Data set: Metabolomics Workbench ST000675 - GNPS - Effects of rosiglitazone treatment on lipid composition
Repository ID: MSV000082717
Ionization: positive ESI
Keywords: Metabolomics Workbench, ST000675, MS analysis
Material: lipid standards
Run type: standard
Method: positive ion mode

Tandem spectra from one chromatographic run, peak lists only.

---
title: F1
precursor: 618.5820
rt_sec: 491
mz_array: [88.080,88.114,102.131,618.587]
intensity_array: [42,377,30,999]

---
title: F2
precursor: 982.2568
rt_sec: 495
mz_array: [281.053,297.082,341.018,355.070,371.102,429.090,445.125,503.109,519.147,982.263]
intensity_array: [53,28,72,188,184,100,124,32,20,999]

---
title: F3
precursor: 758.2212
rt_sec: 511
mz_array: [147.065,221.084,281.051,326.965,341.018,355.070,415.037,429.089,503.108,758.222]
intensity_array: [19,37,174,17,85,56,55,88,123,999]

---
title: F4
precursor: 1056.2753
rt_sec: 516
mz_array: [266.998,281.051,341.017,355.071,371.102,429.089,445.122,503.113,519.140,1056.278]
intensity_array: [14,40,53,144,192,104,118,21,22,999]

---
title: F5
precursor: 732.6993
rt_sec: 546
mz_array: [88.113,223.055,647.573,732.702]
intensity_array: [131,6,6,999]

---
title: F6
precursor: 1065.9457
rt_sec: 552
mz_array: [149.023,261.148,279.159,360.357,391.285,408.307,640.630,658.650,675.664,1065.937]
intensity_array: [114,28,53,66,999,42,694,42,271,277]

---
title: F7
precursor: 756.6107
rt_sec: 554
mz_array: [100.113,337.243,355.256,397.298,640.621,696.588,756.609]
intensity_array: [9,228,12,28,9,376,999]

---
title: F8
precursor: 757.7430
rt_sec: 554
mz_array: [55.061,83.090,100.114,337.242,338.246,397.289,398.286,398.306,697.591,757.748]
intensity_array: [8,16,242,133,100,26,13,9,308,999]

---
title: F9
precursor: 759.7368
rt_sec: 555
mz_array: [100.114,101.118,102.092,102.130,337.249,338.243,640.631,696.553,696.595,699.628]
intensity_array: [358,278,164,798,999,224,761,214,820,214]

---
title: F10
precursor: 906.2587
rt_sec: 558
mz_array: [207.033,221.084,281.051,295.102,341.018,355.070,429.089,503.109,889.235,906.262]
intensity_array: [12,34,38,13,53,124,188,15,11,999]

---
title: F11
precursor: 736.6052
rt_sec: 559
mz_array: [179.000,194.995,431.281,449.294,611.268,683.571,701.577,718.591,719.590,736.609]
intensity_array: [279,44,404,65,33,112,999,42,334,845]

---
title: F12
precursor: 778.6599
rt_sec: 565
mz_array: [193.013,221.047,237.044,473.331,489.320,725.614,743.622,761.622,761.649,778.658]
intensity_array: [53,182,51,354,61,131,999,52,96,823]

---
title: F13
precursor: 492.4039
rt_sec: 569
mz_array: [102.129,251.047,307.112,363.173,383.027,397.081,411.099,419.237,475.296,492.407]
intensity_array: [999,50,49,187,39,78,109,132,175,432]

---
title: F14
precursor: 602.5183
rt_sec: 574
mz_array: [88.113,212.112,284.986,537.261,555.257,602.518]
intensity_array: [887,51,25,35,47,999]

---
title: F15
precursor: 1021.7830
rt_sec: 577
mz_array: [59.063,1021.785]
intensity_array: [45,999]

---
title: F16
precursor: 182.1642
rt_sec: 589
mz_array: [63.931,78.953,119.977,121.957,122.943,139.965,163.968,182.168]
intensity_array: [189,167,126,107,322,193,999,147]

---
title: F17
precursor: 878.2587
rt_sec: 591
mz_array: [267.001,281.050,297.084,341.014,355.071,371.103,429.087,445.125,503.109,878.254]
intensity_array: [296,413,199,265,694,541,349,244,133,999]

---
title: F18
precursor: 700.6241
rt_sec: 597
mz_array: [115.021,143.016,413.309,580.541,602.519,683.602,700.631]
intensity_array: [22,184,308,482,584,999,523]

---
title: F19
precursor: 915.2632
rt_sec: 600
mz_array: [267.002,281.051,297.082,341.020,355.071,371.104,415.044,429.087,445.117,915.264]
intensity_array: [45,220,75,212,514,510,67,204,248,999]

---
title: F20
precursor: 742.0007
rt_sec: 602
mz_array: [576.856,577.852,659.936,742.010]
intensity_array: [9,303,98,999]

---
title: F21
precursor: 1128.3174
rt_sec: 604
mz_array: [221.084,281.052,295.101,341.019,355.071,429.091,503.109,577.126,1111.296,1128.321]
intensity_array: [34,37,14,25,102,118,37,13,27,999]

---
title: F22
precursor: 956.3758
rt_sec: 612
mz_array: [88.113,291.228,655.510,849.551,879.617,939.762,956.378]
intensity_array: [138,9,10,15,8,109,999]

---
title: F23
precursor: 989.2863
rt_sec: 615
mz_array: [266.995,281.053,341.019,355.070,371.106,429.087,445.121,907.265,907.291,989.288]
intensity_array: [71,96,110,405,317,237,140,55,269,999]

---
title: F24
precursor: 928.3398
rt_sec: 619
mz_array: [817.508,824.164,847.553,868.139,893.642,928.347]
intensity_array: [40,81,103,83,63,999]

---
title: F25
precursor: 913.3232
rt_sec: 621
mz_array: [607.857,608.863,609.870,610.876,611.881,612.886,613.894,614.897,913.326]
intensity_array: [22,309,311,258,178,129,50,7,999]

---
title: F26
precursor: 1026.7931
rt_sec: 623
mz_array: [281.055,355.066,371.092,429.083,445.113,613.889,924.310,925.349,949.640,1026.797]
intensity_array: [174,538,400,323,438,966,237,474,240,999]

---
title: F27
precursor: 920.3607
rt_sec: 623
mz_array: [612.887,613.894,614.897,615.900,616.903,920.356]
intensity_array: [13,212,510,565,29,999]

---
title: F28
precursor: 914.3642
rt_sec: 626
mz_array: [608.857,609.866,610.873,611.880,612.885,613.892,614.902]
intensity_array: [101,886,999,762,421,187,26]

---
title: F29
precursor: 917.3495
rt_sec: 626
mz_array: [611.881,612.886,613.893,614.897,917.345]
intensity_array: [95,822,574,59,999]

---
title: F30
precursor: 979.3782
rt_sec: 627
mz_array: [88.115,920.248,921.279,921.320,979.391]
intensity_array: [201,325,814,869,999]

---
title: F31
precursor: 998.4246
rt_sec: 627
mz_array: [100.117,102.131,612.878,613.910,916.281,938.253,998.424]
intensity_array: [47,72,66,18,22,131,999]

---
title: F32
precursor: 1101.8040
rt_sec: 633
mz_array: [281.052,341.019,355.071,356.070,371.102,429.088,430.077,445.116,446.114,1101.819]
intensity_array: [70,62,167,56,169,93,47,53,57,999]

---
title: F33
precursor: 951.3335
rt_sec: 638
mz_array: [612.881,613.896,614.896,615.899,644.948,645.949,646.952,647.957,951.342]
intensity_array: [25,298,467,37,36,529,999,46,522]

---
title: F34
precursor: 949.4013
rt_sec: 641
mz_array: [611.887,612.888,613.895,614.899,643.944,644.947,645.949,646.942,889.243,949.408]
intensity_array: [12,182,102,11,23,327,171,16,8,999]

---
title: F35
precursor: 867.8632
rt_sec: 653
mz_array: [579.536,580.539]
intensity_array: [682,999]

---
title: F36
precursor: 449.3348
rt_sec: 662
mz_array: [59.062,88.114,201.158,226.918,294.927,432.152,449.337]
intensity_array: [357,25,19,20,46,56,999]

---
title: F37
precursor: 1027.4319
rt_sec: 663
mz_array: [225.197,616.925,632.917,633.929,634.939,635.944,760.028,902.355,1027.439]
intensity_array: [21,26,24,110,999,117,99,41,739]

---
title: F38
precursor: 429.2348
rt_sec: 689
mz_array: [88.112,308.904]
intensity_array: [999,660]

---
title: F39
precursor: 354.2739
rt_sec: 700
mz_array: [59.062,88.114,101.058,102.130,103.078,175.134,252.172,293.989,337.219,354.279]
intensity_array: [54,498,52,88,150,115,138,90,96,999]

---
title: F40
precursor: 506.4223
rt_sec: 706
mz_array: [88.114,116.144,506.417]
intensity_array: [344,999,139]

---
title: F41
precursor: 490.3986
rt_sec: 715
mz_array: [88.111,88.118,100.113,490.394]
intensity_array: [42,85,699,999]

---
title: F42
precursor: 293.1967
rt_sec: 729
mz_array: [102.130,113.951,149.022,154.981,172.987,181.051,209.118,232.964,233.055,237.108]
intensity_array: [217,229,118,129,999,120,150,158,260,148]

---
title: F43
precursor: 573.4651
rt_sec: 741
mz_array: [59.063,513.169,513.188,538.341,573.466]
intensity_array: [301,101,22,46,999]

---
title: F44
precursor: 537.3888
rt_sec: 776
mz_array: [281.051,282.052,282.278,327.977,416.030,459.201,477.202,504.108,520.137,537.397]
intensity_array: [85,106,11,23,32,23,42,44,71,999]

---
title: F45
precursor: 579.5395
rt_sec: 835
mz_array: [253.252,579.532]
intensity_array: [7,999]

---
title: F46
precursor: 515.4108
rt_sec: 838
mz_array: [88.114,143.014,329.219,413.267,437.200,437.220,455.226,515.415]
intensity_array: [93,208,135,76,207,91,926,999]

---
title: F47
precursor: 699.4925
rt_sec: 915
mz_array: [447.259,579.534,601.520,699.494]
intensity_array: [7,205,306,999]

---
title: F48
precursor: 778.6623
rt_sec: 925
mz_array: [116.145,221.047,237.042,461.296,473.331,725.610,731.579,743.625,761.630,778.660]
intensity_array: [36,201,35,86,267,90,51,999,135,810]

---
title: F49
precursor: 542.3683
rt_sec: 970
mz_array: [196.986,222.989,225.007,253.040,507.337,542.373]
intensity_array: [63,90,586,72,999,963]

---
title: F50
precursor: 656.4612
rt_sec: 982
mz_array: [281.015,309.046,549.297,591.374,621.419,639.436,656.461]
intensity_array: [248,744,126,621,436,272,999]

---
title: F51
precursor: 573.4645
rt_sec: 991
mz_array: [59.062,59.065,59.069,573.459]
intensity_array: [65,49,24,999]

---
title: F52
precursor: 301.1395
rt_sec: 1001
mz_array: [180.979,188.996,222.904,240.914,240.975,240.994,241.042,301.142]
intensity_array: [999,35,255,252,26,60,106,289]

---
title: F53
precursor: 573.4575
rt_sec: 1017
mz_array: [59.064,88.115,253.984]
intensity_array: [999,227,96]

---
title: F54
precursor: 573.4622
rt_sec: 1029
mz_array: [59.063,252.989,573.465]
intensity_array: [243,21,999]

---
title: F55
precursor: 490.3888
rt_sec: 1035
mz_array: [83.086,88.113,100.114,490.388]
intensity_array: [89,203,569,999]

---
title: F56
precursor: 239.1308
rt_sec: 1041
mz_array: [77.038,77.045,80.949,105.036,128.032,163.076,180.979,197.103]
intensity_array: [125,125,213,680,161,999,383,200]

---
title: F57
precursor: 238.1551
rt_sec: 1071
mz_array: [56.970,99.972,136.920,154.099,196.917,238.156]
intensity_array: [36,336,379,238,202,999]

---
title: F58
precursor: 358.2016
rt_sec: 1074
mz_array: [152.064,165.070,167.083,196.980,229.040,256.862,256.962,265.064,340.008,341.093]
intensity_array: [55,48,38,42,112,56,145,32,73,999]

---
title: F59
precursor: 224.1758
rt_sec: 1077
mz_array: [58.070,79.054,123.055,149.023,150.027,164.121,165.053,167.992,207.159,224.178]
intensity_array: [76,148,139,509,194,214,375,249,288,999]

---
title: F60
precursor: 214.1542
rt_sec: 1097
mz_array: [77.040,113.040,113.952,127.083,172.967,172.990,197.114,197.130,197.158,214.151]
intensity_array: [167,101,373,72,313,209,89,446,134,999]

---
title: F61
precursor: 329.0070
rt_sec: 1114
mz_array: [80.979,98.986,174.991,176.991,251.006,252.999,329.008]
intensity_array: [44,999,397,261,116,526,378]

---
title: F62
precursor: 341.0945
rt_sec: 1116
mz_array: [128.952,130.933,152.061,158.908,182.074,194.921,280.930,296.952,322.992,341.095]
intensity_array: [66,195,72,61,53,163,65,202,53,999]
